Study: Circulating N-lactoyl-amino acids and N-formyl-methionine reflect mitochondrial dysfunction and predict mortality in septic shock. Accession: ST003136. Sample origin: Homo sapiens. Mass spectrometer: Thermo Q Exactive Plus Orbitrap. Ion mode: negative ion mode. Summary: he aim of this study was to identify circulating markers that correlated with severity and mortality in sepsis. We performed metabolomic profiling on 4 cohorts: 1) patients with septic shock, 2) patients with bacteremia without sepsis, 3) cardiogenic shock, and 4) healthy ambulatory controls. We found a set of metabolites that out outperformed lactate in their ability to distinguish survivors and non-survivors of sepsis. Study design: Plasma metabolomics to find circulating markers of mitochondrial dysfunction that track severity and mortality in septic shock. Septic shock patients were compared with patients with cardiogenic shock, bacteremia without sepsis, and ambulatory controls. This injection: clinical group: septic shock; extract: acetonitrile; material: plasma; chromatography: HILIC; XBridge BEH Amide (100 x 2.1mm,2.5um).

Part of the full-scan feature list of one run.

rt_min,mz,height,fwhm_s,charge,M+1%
4.87,426.013,7.4e5,6,1,20
4.87,348.070,7.2e5,15,1,13
4.87,471.125,4.5e5,6,1,24
4.87,485.177,4.4e5,5,-,-
4.87,483.148,4.1e5,7,1,19
4.87,296.135,3.8e5,6,-,-
4.87,175.025,3.8e5,8,-,-
4.87,200.968,2.8e5,6,-,-
4.87,389.084,2.8e5,8,-,-
4.87,362.065,2.6e5,7,-,-
4.87,504.135,2.1e5,6,-,-
4.87,134.028,1.9e5,7,-,-
4.87,421.008,1.8e5,5,-,-
4.87,112.937,1.7e5,5,-,-
4.87,107.038,1.7e5,6,-,-
4.87,136.007,1.7e5,6,-,-
4.87,410.050,1.3e5,6,-,-
4.87,547.178,1.3e5,6,-,-
4.87,72.577,1.3e5,3,-,-
4.87,408.091,1.2e5,6,-,-
4.87,518.115,1.2e5,5,-,-
4.87,278.981,1.1e5,12,-,-
4.87,81.524,1.1e5,6,-,-
4.87,194.906,1.0e5,11,-,-
4.87,364.062,1.0e5,6,-,-
4.87,490.120,9.4e4,5,-,-
4.87,158.939,6.4e4,15,-,-
4.87,198.992,5.0e4,12,-,-
4.87,181.000,4.6e4,13,-,-
4.87,212.953,4.1e4,5,-,-
4.87,135.971,3.9e4,14,-,-
4.87,159.103,3.8e4,20,-,-
4.88,198.075,3.7e5,7,-,-
4.88,144.066,3.5e5,6,-,-
4.88,204.088,3.2e5,16,-,-
4.88,473.141,3.1e5,5,1,20
4.88,97.041,2.7e5,109,-,-
4.88,455.131,2.2e5,6,-,-
4.88,188.093,1.5e5,6,-,-
4.88,610.192,1.5e5,5,-,-
4.88,84.951,1.4e5,21,-,-
4.88,291.109,1.2e5,6,-,-
4.88,489.059,1.2e5,7,-,-
4.88,343.995,1.1e5,11,-,-
4.88,88.988,7.7e4,12,-,-
4.88,328.068,6.1e4,12,-,-
4.88,171.139,5.8e4,46,-,-
4.90,227.961,3.0e5,6,-,-
4.90,307.047,2.9e5,6,-,-
4.90,88.041,2.3e5,5,-,-
4.90,273.000,2.2e5,6,-,-
4.90,156.053,2.2e5,19,-,-
4.90,286.978,1.8e5,6,-,-
4.90,189.040,1.8e5,6,-,-
4.90,251.018,1.6e5,5,-,-
4.90,104.036,1.4e5,6,-,-
4.90,129.032,1.4e5,7,-,-
4.90,206.960,1.1e5,5,-,-
4.90,176.002,1.0e5,5,-,-
4.90,576.117,1.0e5,5,-,-
4.90,283.097,9.6e4,5,-,-
4.90,135.012,9.1e4,6,-,-
4.90,84.046,8.5e4,6,-,-
4.90,316.045,5.0e4,8,-,-
4.90,110.036,4.9e4,46,-,-
4.92,134.895,4.0e5,6,-,-
4.92,418.000,2.0e5,6,-,-
4.92,174.077,1.9e5,12,-,-
4.92,275.032,1.4e5,7,-,-
4.92,310.114,1.3e5,11,-,-
4.92,164.000,1.2e5,6,-,-
4.92,136.892,1.2e5,6,-,-
4.92,620.081,1.1e5,6,-,-
4.92,476.025,1.0e5,5,-,-
4.92,223.098,8.7e4,6,-,-
4.92,179.108,7.6e4,6,-,-
4.92,124.013,7.1e4,6,-,-
4.92,145.051,6.8e4,15,-,-
4.92,150.017,6.7e4,6,-,-
4.92,678.106,6.2e4,5,-,-
4.92,767.078,5.9e4,5,-,-
4.92,333.057,5.0e4,8,-,-
4.94,281.067,4.6e5,6,-,-
4.94,329.029,4.4e5,7,-,-
4.94,292.140,3.6e5,14,-,-
4.94,298.160,2.1e5,13,-,-
4.94,181.966,1.1e5,6,-,-
4.94,379.069,8.8e4,7,-,-
4.94,397.116,6.2e4,5,-,-
4.94,338.052,5.1e4,5,-,-
4.96,349.125,6.5e5,12,-,-
4.96,197.082,3.5e5,7,-,-
4.96,179.038,2.2e5,12,-,-
4.96,123.056,1.3e5,12,-,-
4.96,255.088,1.2e5,6,-,-
4.96,337.094,1.0e5,8,-,-
4.96,338.109,8.5e4,5,-,-
4.96,192.029,8.5e4,6,-,-
4.96,301.057,6.7e4,7,-,-
4.98,293.069,6.7e5,6,-,-
4.98,115.059,5.3e5,5,-,-
4.98,118.041,2.7e5,4,-,-
4.98,369.121,2.3e5,8,-,-
4.98,230.115,1.8e5,8,-,-
4.98,165.023,1.6e5,5,-,-
4.98,292.072,1.5e5,5,-,-
4.98,247.093,1.4e5,5,-,-
4.98,158.119,1.3e5,5,-,-
4.98,288.014,8.9e4,7,-,-
4.98,334.081,8.6e4,6,-,-
4.98,430.073,8.0e4,5,-,-
4.98,190.072,5.0e4,5,-,-
4.98,192.034,4.8e4,5,-,-
5.00,206.010,5.1e5,11,-,-
5.00,287.161,2.6e5,5,-,-
5.00,116.972,1.5e5,7,-,-
5.00,210.038,9.3e4,8,-,-
5.02,128.072,8.4e5,7,-,-
5.02,85.004,7.0e5,29,-,-
5.02,193.017,5.7e5,13,-,-
5.02,346.145,5.1e5,5,-,-
5.02,278.062,3.9e5,5,-,-
5.02,264.035,2.9e5,10,-,-
5.02,264.088,2.8e5,6,-,-
5.02,245.043,2.5e5,8,-,-
5.02,284.077,1.7e5,6,-,-
5.02,213.113,1.3e5,7,-,-
5.02,209.067,1.1e5,3,-,-
5.04,146.082,9.7e5,7,-,-
5.04,79.957,9.4e5,8,-,-
5.04,242.052,9.4e5,17,-,-
5.04,125.024,8.1e5,3,-,-
5.04,506.151,6.8e5,7,1,21
5.04,291.103,5.9e5,8,-,-
5.04,129.019,5.4e5,30,-,-
5.04,248.072,5.3e5,17,-,-
5.04,390.152,4.8e5,5,-,-
5.04,130.051,4.4e5,17,-,-
5.04,202.072,4.2e5,6,-,-
5.04,355.145,3.8e5,10,-,-
5.04,326.145,3.6e5,6,-,-
5.04,115.053,2.7e5,6,-,-
5.04,125.004,2.7e5,5,-,-
5.04,231.099,2.3e5,6,-,-
5.04,306.086,2.2e5,6,-,-
5.04,280.086,2.1e5,8,-,-
5.04,256.059,1.9e5,3,-,-
5.04,78.986,1.6e5,10,-,-
5.04,353.157,1.6e5,6,-,-
5.04,350.129,1.5e5,8,-,-
5.06,285.083,9.3e5,9,1,11
5.06,362.122,8.0e5,6,1,16
5.06,299.136,7.8e5,5,-,-
5.06,366.151,7.6e5,6,-,-
5.06,296.135,6.1e5,6,-,-
5.06,217.036,5.5e5,7,-,-
5.06,219.045,4.8e5,8,-,-
5.06,73.020,4.7e5,5,-,-
5.06,125.007,4.6e5,6,-,-
5.06,512.171,4.5e5,7,-,-
5.06,454.093,4.5e5,9,1,21
5.06,160.025,2.8e5,7,-,-
5.06,203.067,2.7e5,7,-,-
5.06,332.166,2.6e5,6,-,-
5.06,302.155,2.1e5,5,-,-
5.06,96.009,1.9e5,105,-,-
5.06,112.040,1.8e5,14,-,-
5.06,269.060,1.4e5,14,-,-
5.06,293.176,1.3e5,12,-,-
5.06,334.126,9.6e4,13,-,-
5.08,370.181,7.7e5,9,-,-
5.08,185.057,7.5e5,6,-,-
5.08,201.113,4.0e5,8,-,-
5.08,185.083,3.2e5,12,-,-
5.08,178.975,3.0e5,5,-,-
5.08,264.072,2.9e5,13,-,-
5.08,84.009,2.9e5,12,-,-
5.08,241.093,2.7e5,5,-,-
5.08,305.023,2.7e5,15,-,-
5.08,88.996,2.2e5,6,-,-
5.08,92.037,2.2e5,5,-,-
5.08,225.054,2.0e5,14,-,-
5.08,375.141,9.0e4,7,-,-
5.10,494.739,9.4e5,7,2,38
5.10,543.281,8.2e5,5,-,-
5.10,199.098,6.9e5,6,-,-
5.10,313.114,4.6e5,6,-,-
5.10,142.020,4.4e5,27,-,-
5.10,185.066,3.9e5,10,-,-
5.10,113.020,3.4e5,8,-,-
5.10,113.028,3.0e5,10,-,-
5.10,497.749,2.9e5,6,-,-
5.10,92.031,2.2e5,9,-,-
5.10,247.101,2.1e5,12,-,-
5.10,565.302,1.9e5,9,-,-
5.10,96.017,1.9e5,12,-,-
5.10,243.135,1.7e5,14,-,-
5.10,246.981,1.5e5,7,-,-
5.10,87.020,1.1e5,23,-,-
5.12,318.114,6.8e5,8,-,-
